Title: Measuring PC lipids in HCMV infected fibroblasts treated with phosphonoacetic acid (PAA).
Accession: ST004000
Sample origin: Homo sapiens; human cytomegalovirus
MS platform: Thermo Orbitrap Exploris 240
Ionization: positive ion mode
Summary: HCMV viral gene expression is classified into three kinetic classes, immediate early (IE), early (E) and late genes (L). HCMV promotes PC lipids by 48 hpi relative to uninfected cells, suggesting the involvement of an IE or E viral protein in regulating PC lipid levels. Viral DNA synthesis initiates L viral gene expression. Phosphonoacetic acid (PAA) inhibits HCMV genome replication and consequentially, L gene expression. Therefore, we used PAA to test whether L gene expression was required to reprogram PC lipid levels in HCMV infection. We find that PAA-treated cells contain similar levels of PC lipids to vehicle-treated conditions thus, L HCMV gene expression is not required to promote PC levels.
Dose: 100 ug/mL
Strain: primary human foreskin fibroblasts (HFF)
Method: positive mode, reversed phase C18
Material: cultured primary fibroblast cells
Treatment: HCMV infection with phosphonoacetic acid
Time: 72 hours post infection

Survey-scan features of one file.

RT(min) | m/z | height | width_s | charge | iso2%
4.94 | 268.2634 | 6.5e4 | 11 | - | -
4.96 | 526.4310 | 1.8e5 | 33 | - | -
4.96 | 255.2318 | 1.5e5 | 13 | - | -
4.96 | 672.5255 | 8.8e4 | 20 | - | -
4.96 | 549.3740 | 6.4e4 | 18 | - | -
4.97 | 482.3604 | 8.5e5 | 11 | 1 | -
4.97 | 367.3360 | 2.9e5 | 8 | 1 | -
4.97 | 864.5256 | 8.4e4 | 20 | - | -
4.97 | 377.2664 | 8.0e4 | 8 | - | -
4.97 | 259.2419 | 6.7e4 | 8 | - | -
4.97 | 428.3731 | 6.2e4 | 11 | - | -
4.99 | 385.3464 | 6.3e5 | 7 | 1 | -
4.99 | 371.1013 | 4.4e5 | 27 | - | -
4.99 | 411.3080 | 4.1e5 | 12 | 1 | -
4.99 | 562.4018 | 2.4e5 | 21 | - | -
4.99 | 464.3134 | 2.2e5 | 17 | 1 | -
4.99 | 482.4049 | 2.1e5 | 23 | - | -
4.99 | 376.3421 | 1.1e5 | 8 | - | -
4.99 | 382.3009 | 1.1e5 | 8 | - | -
4.99 | 907.2603 | 8.2e4 | 9 | - | -
4.99 | 295.1901 | 7.9e4 | 12 | - | -
5.01 | 628.4991 | 1.6e5 | 10 | - | -
5.01 | 584.4727 | 1.3e5 | 11 | 1 | -
5.01 | 389.3262 | 1.2e5 | 10 | - | -
5.01 | 663.5221 | 1.2e5 | 12 | - | -
5.01 | 346.2739 | 1.0e5 | 7 | - | -
5.01 | 420.3321 | 7.9e4 | 31 | - | -
5.01 | 311.2559 | 6.8e4 | 8 | - | -
5.01 | 356.3522 | 6.6e4 | 17 | - | -
5.02 | 278.2454 | 5.1e5 | 34 | 1 | -
5.02 | 554.1757 | 1.7e5 | 7 | - | -
5.02 | 540.4468 | 1.7e5 | 26 | - | -
5.02 | 570.4573 | 1.6e5 | 33 | - | -
5.02 | 475.2969 | 1.3e5 | 15 | - | -
5.02 | 555.1764 | 1.0e5 | 5 | - | -
5.02 | 688.4291 | 7.1e4 | 13 | - | -
5.02 | 329.2473 | 6.8e4 | 7 | - | -
5.02 | 497.2795 | 6.1e4 | 16 | - | -
5.04 | 381.2976 | 5.1e5 | 9 | - | -
5.04 | 576.4173 | 3.5e5 | 21 | 1 | -
5.04 | 315.1379 | 1.2e5 | 8 | - | -
5.04 | 563.4050 | 1.0e5 | 15 | - | -
5.04 | 534.3704 | 9.5e4 | 16 | - | -
5.04 | 374.3630 | 7.7e4 | 12 | - | -
5.05 | 532.3395 | 5.6e5 | 9 | 1 | -
5.05 | 305.2473 | 2.4e5 | 12 | - | -
5.05 | 554.3216 | 1.9e5 | 7 | - | -
5.05 | 511.5195 | 1.6e5 | 24 | 1 | -
5.05 | 694.4652 | 1.1e5 | 10 | - | -
5.05 | 576.3031 | 1.1e5 | 6 | - | -
5.05 | 574.3864 | 1.0e5 | 13 | - | -
5.05 | 536.3708 | 8.9e4 | 12 | - | -
5.05 | 906.2594 | 7.0e4 | 29 | - | -
5.07 | 251.0468 | 1.8e5 | 34 | - | -
5.07 | 548.3863 | 7.8e4 | 28 | - | -
5.09 | 508.3760 | 6.5e5 | 11 | 1 | -
5.09 | 399.3082 | 3.1e5 | 9 | - | -
5.09 | 434.3393 | 8.7e4 | 15 | - | -
5.09 | 244.2270 | 8.5e4 | 8 | - | -
5.09 | 210.2045 | 7.3e4 | 7 | - | -
5.09 | 683.4162 | 7.2e4 | 11 | - | -
5.12 | 326.3053 | 2.8e5 | 10 | 1 | -
5.12 | 835.2394 | 1.1e5 | 23 | - | -
5.12 | 348.2873 | 6.6e4 | 6 | - | -
5.13 | 508.3396 | 3.2e5 | 10 | 1 | -
5.13 | 369.2981 | 1.2e5 | 11 | - | -
5.13 | 506.3602 | 8.0e4 | 17 | - | -
5.13 | 446.1196 | 7.0e4 | 12 | - | -
5.15 | 504.3059 | 7.6e5 | 8 | 1 | -
5.15 | 546.3528 | 4.8e5 | 9 | 1 | -
5.15 | 526.2879 | 4.0e5 | 9 | 1 | -
5.15 | 662.2628 | 1.8e5 | 8 | - | -
5.15 | 487.3605 | 1.4e5 | 7 | - | -
5.15 | 798.2379 | 7.4e4 | 6 | - | -
5.15 | 377.3262 | 7.3e4 | 11 | - | -
5.15 | 560.3342 | 7.1e4 | 5 | - | -
5.15 | 444.4240 | 6.5e4 | 30 | - | -
5.15 | 656.2458 | 6.4e4 | 4 | - | -
5.17 | 438.3787 | 1.7e5 | 51 | - | -
5.17 | 268.2635 | 1.5e5 | 7 | - | -
5.17 | 682.3278 | 1.3e5 | 8 | - | -
5.17 | 452.3943 | 1.1e5 | 20 | - | -
5.18 | 313.2738 | 3.6e5 | 8 | 1 | -
5.18 | 331.2844 | 2.9e5 | 7 | - | -
5.18 | 304.2610 | 1.8e5 | 7 | - | -
5.18 | 369.2403 | 1.2e5 | 6 | - | -
5.20 | 337.2712 | 1.9e5 | 10 | - | -
5.20 | 274.2740 | 1.1e5 | 32 | - | -
5.21 | 265.2524 | 1.1e5 | 13 | - | -
5.21 | 606.4720 | 9.4e4 | 8 | - | -
5.21 | 247.2419 | 6.6e4 | 7 | - | -
5.23 | 496.4205 | 1.9e5 | 25 | 1 | -
5.23 | 539.5507 | 1.4e5 | 28 | - | -
5.23 | 687.2013 | 1.2e5 | 14 | - | -
5.23 | 598.4883 | 8.8e4 | 5 | - | -
5.25 | 445.1199 | 2.3e5 | 7 | - | -
5.26 | 226.2165 | 1.3e5 | 59 | - | -
5.26 | 560.8708 | 1.2e5 | 23 | - | -
5.26 | 429.0885 | 8.2e4 | 21 | - | -
5.26 | 201.2043 | 7.6e4 | 11 | - | -
5.26 | 251.1642 | 6.9e4 | 13 | - | -
5.28 | 550.3865 | 6.8e5 | 10 | 1 | -
5.28 | 325.2715 | 1.5e5 | 6 | - | -
5.28 | 534.3552 | 1.2e5 | 6 | - | -
5.28 | 343.1693 | 9.8e4 | 8 | - | -
5.28 | 335.2215 | 6.7e4 | 12 | - | -
5.29 | 379.2819 | 2.7e5 | 9 | - | -
5.29 | 339.2894 | 8.9e4 | 10 | - | -
5.29 | 907.2602 | 8.6e4 | 13 | - | -
5.29 | 373.0981 | 7.5e4 | 13 | - | -
5.29 | 467.3325 | 6.8e4 | 8 | - | -
5.29 | 297.2188 | 6.7e4 | 38 | - | -
5.31 | 520.3368 | 1.5e5 | 6 | - | -
5.31 | 357.3000 | 1.1e5 | 10 | - | -
5.31 | 411.3082 | 1.0e5 | 11 | - | -
5.31 | 850.5099 | 9.9e4 | 17 | - | -
5.31 | 385.4154 | 7.5e4 | 15 | - | -
5.33 | 408.3683 | 7.0e5 | 8 | 1 | -
5.33 | 429.2976 | 4.9e5 | 7 | 1 | -
5.33 | 478.4461 | 4.9e5 | 6 | 1 | -
5.33 | 303.2253 | 1.3e5 | 40 | - | -
5.33 | 703.5078 | 1.2e5 | 11 | - | -
5.33 | 230.2115 | 1.1e5 | 20 | - | -
5.33 | 566.8885 | 8.0e4 | 13 | - | -
5.33 | 422.3031 | 6.5e4 | 20 | - | -
5.34 | 464.4306 | 5.5e5 | 6 | 1 | -
5.34 | 466.3291 | 3.0e5 | 10 | - | -
5.34 | 256.0460 | 1.8e5 | 27 | - | -
5.34 | 439.3201 | 1.1e5 | 9 | - | -
5.34 | 357.3839 | 1.1e5 | 11 | - | -
5.34 | 356.0700 | 9.9e4 | 13 | - | -
5.34 | 236.1725 | 9.5e4 | 16 | - | -
5.34 | 297.2787 | 8.6e4 | 7 | - | -
5.34 | 210.2045 | 8.2e4 | 15 | - | -
5.34 | 788.6113 | 7.5e4 | 7 | - | -
5.34 | 244.2271 | 7.5e4 | 12 | - | -
5.34 | 540.5540 | 7.3e4 | 11 | - | -
5.36 | 696.4811 | 3.1e5 | 8 | 1 | -
5.36 | 317.2410 | 2.0e5 | 30 | - | -
5.36 | 681.4948 | 2.0e5 | 4 | - | -
5.36 | 803.6004 | 1.3e5 | 5 | - | -
5.36 | 492.8837 | 1.2e5 | 39 | - | -
5.36 | 389.2687 | 8.4e4 | 11 | - | -
5.36 | 378.3577 | 8.3e4 | 6 | - | -
5.36 | 321.3152 | 8.3e4 | 11 | - | -
5.36 | 345.3001 | 7.7e4 | 15 | - | -
5.36 | 363.2870 | 6.8e4 | 5 | - | -
5.36 | 554.4619 | 6.3e4 | 7 | - | -
5.37 | 311.1794 | 1.9e5 | 13 | - | -
5.37 | 664.4558 | 8.8e4 | 13 | - | -
5.39 | 383.3133 | 5.7e5 | 5 | 1 | -
5.39 | 628.1945 | 4.6e5 | 7 | 1 | 40
5.39 | 420.4047 | 8.1e4 | 6 | - | -
5.41 | 369.2975 | 2.7e5 | 6 | - | -
5.41 | 637.4681 | 1.9e5 | 8 | 2 | -
5.41 | 294.9389 | 1.2e5 | 32 | - | -
5.41 | 367.2819 | 1.0e5 | 35 | - | -
5.41 | 223.0637 | 9.9e4 | 9 | - | -
5.41 | 489.3134 | 6.3e4 | 12 | - | -
5.42 | 722.4969 | 2.7e5 | 7 | - | -
5.42 | 518.4779 | 2.6e5 | 6 | - | -
5.42 | 491.4564 | 2.0e5 | 5 | - | -
5.42 | 615.4555 | 1.8e5 | 7 | - | -
5.42 | 659.4812 | 9.8e4 | 7 | - | -
5.42 | 690.4708 | 9.4e4 | 12 | - | -
5.42 | 938.5628 | 8.4e4 | 11 | - | -
5.42 | 403.2328 | 8.2e4 | 15 | - | -
5.44 | 417.3574 | 3.1e5 | 6 | - | -
5.44 | 270.2790 | 1.9e5 | 10 | - | -
5.45 | 388.1822 | 5.4e5 | 7 | 1 | 16
5.45 | 476.4310 | 2.7e5 | 7 | - | -
5.45 | 510.3914 | 2.3e5 | 12 | - | -
5.45 | 313.0949 | 2.3e5 | 6 | - | -
5.45 | 434.3839 | 2.2e5 | 7 | - | -
5.45 | 386.3264 | 1.1e5 | 4 | - | -
5.45 | 455.3131 | 9.7e4 | 5 | - | -
5.45 | 504.4619 | 9.0e4 | 4 | - | -
5.45 | 419.2369 | 8.4e4 | 5 | - | -
5.47 | 1138.7543 | 4.6e5 | 7 | 1 | 26
5.47 | 312.0969 | 3.6e5 | 6 | - | -
5.47 | 455.3343 | 1.5e5 | 5 | - | -
5.47 | 625.2355 | 6.4e4 | 6 | - | -
5.49 | 202.1801 | 1.5e5 | 13 | - | -
5.49 | 296.2948 | 1.3e5 | 5 | - | -
5.49 | 491.3923 | 8.7e4 | 13 | - | -
5.49 | 723.5005 | 8.6e4 | 7 | - | -
5.50 | 406.3291 | 3.1e5 | 13 | 1 | -
5.50 | 395.3131 | 1.3e5 | 4 | - | -
5.50 | 764.5741 | 1.2e5 | 16 | - | -
5.50 | 352.8975 | 1.1e5 | 19 | - | -
5.52 | 385.1168 | 6.2e5 | 5 | 1 | -
5.52 | 443.4205 | 2.6e5 | 11 | - | -
5.52 | 239.0761 | 2.3e5 | 5 | - | -
5.52 | 238.0787 | 1.8e5 | 5 | - | -
5.52 | 571.4290 | 1.4e5 | 6 | - | -
5.52 | 367.3764 | 8.5e4 | 24 | - | -
5.52 | 265.2526 | 7.4e4 | 5 | - | -
5.53 | 485.4675 | 4.5e5 | 27 | 1 | -
5.53 | 337.2713 | 4.2e5 | 5 | - | -
5.53 | 355.2610 | 2.7e5 | 5 | - | -
5.53 | 334.3316 | 2.4e5 | 6 | - | -
5.53 | 508.3759 | 2.2e5 | 10 | - | -
5.53 | 527.4026 | 1.3e5 | 6 | - | -
5.53 | 240.2323 | 1.1e5 | 13 | - | -
5.53 | 394.3468 | 9.7e4 | 5 | - | -
5.53 | 472.4360 | 8.3e4 | 6 | - | -
5.55 | 457.4363 | 1.5e5 | 27 | - | -
5.57 | 384.3472 | 5.5e5 | 13 | - | -
5.57 | 471.4519 | 3.7e5 | 11 | 1 | -
5.57 | 427.3392 | 1.5e5 | 6 | - | -
5.57 | 481.3985 | 1.5e5 | 6 | - | -
5.58 | 306.2767 | 6.8e5 | 10 | - | -
5.58 | 709.5932 | 2.9e5 | 6 | - | -
5.60 | 692.4860 | 2.3e5 | 9 | - | -
5.60 | 425.4463 | 2.2e5 | 9 | - | -
5.60 | 549.2409 | 1.7e5 | 5 | - | -
5.63 | 376.3419 | 5.6e5 | 4 | - | -
5.63 | 360.3474 | 4.9e5 | 5 | - | -
5.65 | 342.3083 | 8.1e5 | 4 | - | -
5.65 | 296.2153 | 7.6e5 | 8 | - | -
5.65 | 283.2630 | 4.2e5 | 33 | - | -
5.65 | 430.9135 | 2.9e5 | 25 | - | -
5.65 | 282.2216 | 2.2e5 | 17 | - | -
5.65 | 310.2311 | 1.8e5 | 22 | - | -
5.66 | 767.6355 | 8.2e5 | 5 | - | -
5.66 | 560.4304 | 3.2e5 | 12 | - | -
5.68 | 696.5537 | 4.1e5 | 10 | - | -
5.70 | 702.2129 | 6.7e5 | 5 | - | -
5.70 | 481.3984 | 4.6e5 | 27 | - | -
5.70 | 219.1743 | 3.5e5 | 20 | - | -
5.71 | 493.4241 | 3.8e5 | 4 | - | -
5.71 | 439.4619 | 3.5e5 | 24 | - | -
5.73 | 507.3872 | 5.9e5 | 26 | - | -
5.73 | 216.1958 | 2.8e5 | 11 | - | -
5.74 | 458.4202 | 5.0e5 | 24 | - | -
5.74 | 394.3466 | 4.7e5 | 11 | - | -
5.74 | 549.2407 | 4.5e5 | 22 | - | -
5.74 | 520.3991 | 2.6e5 | 9 | - | -
5.76 | 490.3889 | 8.5e5 | 28 | - | -
5.76 | 419.3731 | 3.0e5 | 6 | - | -
5.78 | 532.4360 | 3.5e5 | 12 | - | -
5.79 | 806.5524 | 9.3e5 | 25 | - | -
5.79 | 212.2009 | 4.2e5 | 22 | - | -
5.82 | 906.5717 | 5.0e5 | 8 | - | -
5.84 | 748.5483 | 6.9e5 | 11 | 1 | -
5.84 | 625.0165 | 2.0e5 | 8 | - | -
5.85 | 495.4137 | 5.9e5 | 29 | - | -
5.87 | 436.3420 | 7.4e5 | 28 | - | -
5.87 | 422.3265 | 4.8e5 | 20 | - | -
5.92 | 394.2933 | 7.2e5 | 30 | - | -
5.92 | 312.3261 | 6.9e5 | 21 | - | -
5.92 | 472.4359 | 5.8e5 | 25 | - | -
5.92 | 444.4043 | 5.4e5 | 10 | - | -
5.92 | 750.6006 | 2.1e5 | 8 | - | -
5.93 | 385.1172 | 7.1e5 | 4 | - | -
5.93 | 237.0793 | 6.6e5 | 4 | - | -
5.93 | 532.3995 | 4.1e5 | 32 | - | -
5.95 | 430.3893 | 7.0e5 | 11 | - | -
5.95 | 783.5741 | 4.9e5 | 12 | 1 | -
5.95 | 1378.7807 | 3.5e5 | 4 | - | -
5.95 | 775.5680 | 2.4e5 | 14 | - | -
5.97 | 345.3364 | 8.7e5 | 6 | - | -
5.97 | 760.2205 | 2.8e5 | 34 | - | -
5.98 | 795.6666 | 6.2e5 | 6 | - | -
5.98 | 578.4411 | 4.7e5 | 21 | - | -
5.98 | 564.4255 | 3.8e5 | 31 | - | -
6.00 | 1197.6843 | 8.3e5 | 4 | - | -
6.00 | 431.2377 | 5.8e5 | 10 | - | -
6.00 | 821.5216 | 5.1e5 | 27 | - | -
6.00 | 642.2105 | 3.3e5 | 6 | - | -
6.00 | 544.4359 | 3.2e5 | 15 | - | -
6.00 | 506.3394 | 2.1e5 | 15 | - | -
6.01 | 490.3157 | 4.1e5 | 16 | - | -
6.01 | 562.4013 | 4.0e5 | 15 | - | -
6.01 | 202.1802 | 3.5e5 | 12 | - | -
6.01 | 722.5317 | 3.4e5 | 12 | - | -
6.01 | 491.3926 | 2.9e5 | 12 | - | -
6.01 | 467.3822 | 2.3e5 | 11 | - | -
6.03 | 853.7093 | 4.7e5 | 6 | 1 | -
6.03 | 592.4570 | 3.8e5 | 24 | - | -
6.03 | 550.4102 | 3.7e5 | 6 | - | -
6.05 | 520.3991 | 2.4e5 | 9 | - | -
6.05 | 532.4355 | 2.2e5 | 10 | - | -
6.06 | 911.7497 | 6.0e5 | 5 | - | -
6.06 | 430.9135 | 2.2e5 | 14 | - | -
6.08 | 1082.6930 | 8.6e5 | 5 | 1 | -
6.08 | 606.4494 | 5.8e5 | 12 | - | -
6.08 | 577.4209 | 4.6e5 | 16 | - | -
6.08 | 321.3152 | 2.8e5 | 6 | - | -
6.08 | 310.2311 | 2.7e5 | 12 | - | -
6.08 | 397.4152 | 2.5e5 | 8 | - | -
6.08 | 749.5519 | 1.7e5 | 14 | - | -
6.09 | 439.4621 | 4.5e5 | 6 | - | -
6.09 | 734.5326 | 3.2e5 | 8 | - | -
6.09 | 558.4725 | 2.9e5 | 5 | - | -
6.09 | 728.5610 | 1.8e5 | 9 | - | -
6.09 | 760.5486 | 1.6e5 | 11 | - | -
6.11 | 673.5275 | 7.5e5 | 6 | 1 | -
6.11 | 360.3235 | 3.6e5 | 6 | - | -
6.11 | 1044.6442 | 2.2e5 | 5 | - | -
6.11 | 1022.6631 | 2.2e5 | 4 | - | -
6.13 | 970.7958 | 2.3e5 | 7 | - | -
6.13 | 718.5378 | 2.2e5 | 7 | - | -
6.13 | 230.2114 | 1.5e5 | 26 | - | -
6.14 | 303.2254 | 1.6e5 | 25 | - | -
6.14 | 283.2631 | 1.3e5 | 18 | - | -
6.16 | 719.5692 | 5.8e5 | 6 | 1 | -
6.16 | 747.5166 | 5.5e5 | 7 | 1 | -
6.16 | 812.5431 | 4.5e5 | 5 | 1 | -
6.16 | 791.4812 | 3.3e5 | 5 | - | -
6.16 | 311.2581 | 2.0e5 | 7 | - | -
6.17 | 371.1014 | 7.2e5 | 7 | - | -
6.17 | 355.0699 | 7.0e5 | 5 | 1 | 21
6.17 | 764.5437 | 6.6e5 | 7 | 1 | -
6.17 | 934.6396 | 5.3e5 | 7 | 1 | -
6.17 | 467.4934 | 4.2e5 | 13 | - | -
6.17 | 425.4465 | 2.8e5 | 7 | - | -
6.17 | 1027.8347 | 2.2e5 | 5 | - | -
6.17 | 373.0981 | 1.6e5 | 4 | - | -
6.19 | 887.6925 | 4.2e5 | 4 | 1 | -
6.19 | 1244.7839 | 1.7e5 | 4 | - | -
6.19 | 521.4391 | 1.5e5 | 14 | - | -
6.19 | 1018.7349 | 1.4e5 | 4 | - | -
6.19 | 786.5995 | 1.0e5 | 7 | - | -
6.19 | 248.0255 | 9.9e4 | 9 | - | -
6.21 | 556.2545 | 2.9e5 | 12 | - | -
6.21 | 800.5801 | 2.1e5 | 18 | - | -
6.21 | 282.2216 | 1.6e5 | 12 | - | -
6.21 | 772.5474 | 1.4e5 | 10 | - | -
6.21 | 831.5736 | 1.1e5 | 6 | - | -
6.22 | 419.3156 | 8.1e5 | 13 | 1 | -
6.22 | 661.5281 | 2.9e5 | 6 | - | -
6.22 | 423.3258 | 2.7e5 | 22 | - | -
6.22 | 1085.8773 | 1.2e5 | 5 | - | -
6.24 | 826.5436 | 9.3e5 | 7 | 1 | 11
6.24 | 549.4875 | 7.2e5 | 6 | 1 | -
6.24 | 850.2510 | 6.0e5 | 4 | - | -
6.24 | 851.2514 | 5.8e5 | 4 | 1 | -
6.24 | 865.4970 | 5.2e5 | 6 | 1 | 20
6.24 | 809.5176 | 4.6e5 | 6 | 1 | -
6.24 | 520.4357 | 4.5e5 | 16 | - | -
6.24 | 506.4201 | 4.4e5 | 36 | - | -
6.24 | 853.4814 | 4.1e5 | 6 | - | -
6.24 | 367.2631 | 2.9e5 | 14 | 1 | -
6.24 | 441.2974 | 2.1e5 | 15 | - | -
6.24 | 850.5442 | 1.7e5 | 9 | - | -
6.25 | 831.4995 | 7.8e5 | 6 | 1 | -
6.25 | 821.5313 | 6.6e5 | 6 | 1 | 19
6.25 | 1040.6718 | 6.1e5 | 4 | - | -
6.25 | 843.6665 | 5.5e5 | 4 | - | -
6.25 | 625.3814 | 4.4e5 | 6 | 1 | -
6.25 | 684.4554 | 3.1e5 | 5 | - | -
6.25 | 817.4974 | 2.7e5 | 12 | 1 | -
6.25 | 337.2738 | 2.2e5 | 4 | - | -
6.25 | 1001.4712 | 1.8e5 | 7 | - | -
6.25 | 728.5087 | 1.4e5 | 8 | - | -
6.25 | 497.3814 | 8.8e4 | 9 | - | -
6.27 | 795.5148 | 7.7e5 | 9 | 1 | -
6.27 | 773.5319 | 4.3e5 | 8 | 1 | -
6.27 | 1062.6545 | 3.6e5 | 4 | 1 | -
6.27 | 642.4081 | 2.5e5 | 5 | - | -
6.27 | 1182.7561 | 2.0e5 | 4 | - | -
6.27 | 880.6060 | 1.1e5 | 6 | - | -
6.29 | 712.4863 | 6.2e5 | 14 | 1 | -
6.29 | 453.4778 | 3.9e5 | 15 | - | -
6.29 | 698.4721 | 2.8e5 | 14 | 1 | -
6.29 | 1203.7346 | 2.4e5 | 4 | - | -
6.29 | 409.3102 | 1.7e5 | 12 | - | -
6.29 | 507.4237 | 1.4e5 | 20 | - | -
6.29 | 297.2188 | 1.1e5 | 9 | - | -
6.29 | 746.5690 | 9.1e4 | 9 | - | -
6.29 | 447.3464 | 8.3e4 | 8 | - | -
6.30 | 717.5539 | 4.2e5 | 6 | - | -
6.30 | 814.5596 | 3.8e5 | 11 | 1 | -
6.30 | 716.2287 | 2.9e5 | 5 | 1 | -
6.30 | 664.4908 | 2.6e5 | 12 | 1 | -
6.30 | 566.4175 | 2.3e5 | 4 | - | -
6.30 | 778.5588 | 2.1e5 | 7 | 1 | -
6.30 | 736.5467 | 1.5e5 | 10 | - | -
6.30 | 801.5827 | 1.3e5 | 12 | - | -
6.32 | 879.4972 | 8.2e5 | 7 | 1 | -
6.32 | 1170.7428 | 3.3e5 | 5 | 1 | -
6.32 | 1015.4727 | 2.2e5 | 6 | - | -
6.32 | 763.5681 | 8.8e4 | 6 | - | -
6.34 | 900.5594 | 4.8e5 | 5 | 1 | -
6.34 | 873.4864 | 2.4e5 | 5 | - | -
6.34 | 905.5127 | 2.4e5 | 25 | - | -
6.34 | 841.5776 | 2.2e5 | 14 | - | -
6.34 | 226.2165 | 2.0e5 | 20 | - | -
6.34 | 755.5225 | 1.9e5 | 12 | - | -
6.34 | 1252.7582 | 1.8e5 | 4 | - | -
6.34 | 805.6145 | 1.8e5 | 8 | - | -
6.34 | 228.2321 | 1.2e5 | 13 | - | -
6.34 | 562.4018 | 1.2e5 | 5 | - | -
6.35 | 799.6402 | 4.2e5 | 4 | - | -
6.35 | 463.4257 | 4.2e5 | 13 | - | -
6.35 | 903.4968 | 3.0e5 | 4 | 1 | -
6.35 | 672.5409 | 2.3e5 | 4 | - | -
6.35 | 694.5226 | 2.2e5 | 4 | - | -
6.35 | 746.5324 | 2.0e5 | 13 | - | -
